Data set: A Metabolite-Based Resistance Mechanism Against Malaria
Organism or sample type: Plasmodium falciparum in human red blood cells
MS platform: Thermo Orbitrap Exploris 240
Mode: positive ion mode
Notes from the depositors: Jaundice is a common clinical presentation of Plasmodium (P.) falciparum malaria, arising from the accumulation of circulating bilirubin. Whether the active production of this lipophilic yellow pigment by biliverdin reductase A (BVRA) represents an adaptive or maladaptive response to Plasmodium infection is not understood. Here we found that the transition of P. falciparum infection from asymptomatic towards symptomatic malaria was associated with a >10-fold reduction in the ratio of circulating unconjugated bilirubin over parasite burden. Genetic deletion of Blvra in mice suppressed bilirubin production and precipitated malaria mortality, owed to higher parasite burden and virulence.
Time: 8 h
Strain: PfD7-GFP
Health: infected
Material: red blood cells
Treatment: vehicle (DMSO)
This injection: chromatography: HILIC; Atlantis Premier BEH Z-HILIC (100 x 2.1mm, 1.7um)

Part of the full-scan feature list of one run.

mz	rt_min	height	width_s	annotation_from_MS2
74.0963	0.03	8.8e6	2
74.0963	0.04	1.3e7	3
60.0442	0.04	6.7e5	4
74.0963	0.06	1.2e7	3
60.0443	0.09	7.1e5	7
74.0963	0.24	1.4e6	8
60.0442	0.27	7.5e5	10
74.0963	0.37	1.7e6	23
60.0442	0.48	7.7e5	12
74.0963	0.71	1.7e6	20
708.5102	0.72	1.1e6	6
647.4576	0.72	1.0e6	5
60.0442	0.74	8.5e5	19
350.3260	0.75	6.1e5	5
442.3368	0.80	6.2e5	6
347.1596	0.82	1.4e6	6	C18H23N2O5+
384.2950	0.82	5.7e5	5
166.0859	0.83	3.6e6	4	C9H12NO2+
212.0914	0.85	1.9e6	4	C10H14NO4+
309.2267	0.85	7.4e5	5	C15H33O6+
251.1850	0.86	2.8e6	5
196.0965	0.86	5.7e5	5	C10H14NO3+
315.1335	0.88	4.5e6	6	C17H19N2O4+
256.1176	0.88	1.6e6	4	C12H18NO5+
428.3727	0.88	9.3e5	6
532.3505	0.88	7.5e5	6
576.3765	0.88	6.2e5	6
496.4200	0.88	6.1e5	6
504.3193	0.89	2.6e6	6
460.2932	0.89	2.6e6	6
468.3887	0.89	2.5e6	6
592.3715	0.89	2.5e6	6
512.4148	0.89	2.4e6	6
548.3454	0.89	2.2e6	6
636.3977	0.89	2.0e6	6
424.3626	0.89	1.5e6	6
556.4409	0.89	1.5e6	6
680.4238	0.89	1.3e6	6
416.2671	0.89	1.3e6	6
380.3365	0.89	1.1e6	6
336.3103	0.89	1.0e6	6
452.3939	0.89	8.3e5	6
600.4671	0.89	7.0e5	6	Polidocanol, C30H62O10 [M+NH4]+
724.4499	0.89	6.6e5	6
488.3245	0.89	6.2e5	6
400.3415	0.91	1.7e6	5	C23H46NO4+
333.1440	0.91	1.4e6	5	C17H21N2O5+
301.1178	0.91	1.1e6	4	C16H17N2O4+
408.3678	0.91	6.7e5	6
615.1786	0.92	1.5e6	4
476.3057	0.94	3.6e6	3
520.3317	0.94	3.1e6	4	C22H46O12 [M+NH4]+
564.3579	0.94	2.1e6	4	C24H50O13 [M+NH4]+
361.1388	0.94	1.4e6	6	C18H21N2O6+
272.2580	0.94	1.2e6	4
608.3842	0.94	1.2e6	4	C26H54O14 [M+NH4]+
650.3948	0.94	9.9e5	5
672.4077	0.94	9.3e5	4
604.3527	0.94	8.6e5	4
694.4212	0.94	7.5e5	3
648.3789	0.94	7.4e5	4
652.4101	0.94	6.7e5	5
209.1380	0.94	6.4e5	4
716.4338	0.94	5.8e5	4
130.1587	0.95	2.3e7	4
300.2011	0.95	2.0e7	4	C12H26O7 [M+NH4]+
239.1485	0.95	1.3e7	4	C10H23O6+
195.1223	0.95	1.1e7	5
344.2272	0.95	1.0e7	4
283.1746	0.95	6.7e6	5
388.2534	0.95	5.9e6	4	C16H34O9 [M+NH4]+
256.1750	0.95	5.4e6	4
432.2795	0.95	4.6e6	4
287.2324	0.95	2.1e6	3
496.3389	0.95	2.0e6	3	LPC 16:0, C24H50NO7P [M+H]+
114.0911	0.95	1.4e6	14	C6H12NO+
584.3554	0.95	1.4e6	4
606.3686	0.95	1.2e6	4
562.3424	0.95	1.2e6	4
321.1304	0.95	1.2e6	3
305.1564	0.95	1.1e6	3
628.3815	0.95	1.1e6	4
245.1855	0.95	9.9e5	3
540.3293	0.95	9.8e5	4
277.1043	0.95	8.7e5	3
282.1906	0.95	8.0e5	3
399.3574	0.95	7.9e5	3
284.2063	0.95	7.7e5	4
518.3160	0.95	7.6e5	4
261.1303	0.95	7.6e5	3
144.1744	0.95	7.1e5	3
212.1488	0.95	6.8e5	6
328.2324	0.95	6.2e5	4
524.3701	0.95	5.8e5	3
184.9851	0.97	1.1e6	7
797.0001	0.97	7.2e5	4
841.2771	0.98	7.6e5	4
797.1051	0.98	7.3e5	4
797.0527	0.98	6.8e5	4
182.0807	1.00	9.9e5	6	C9H12NO3+
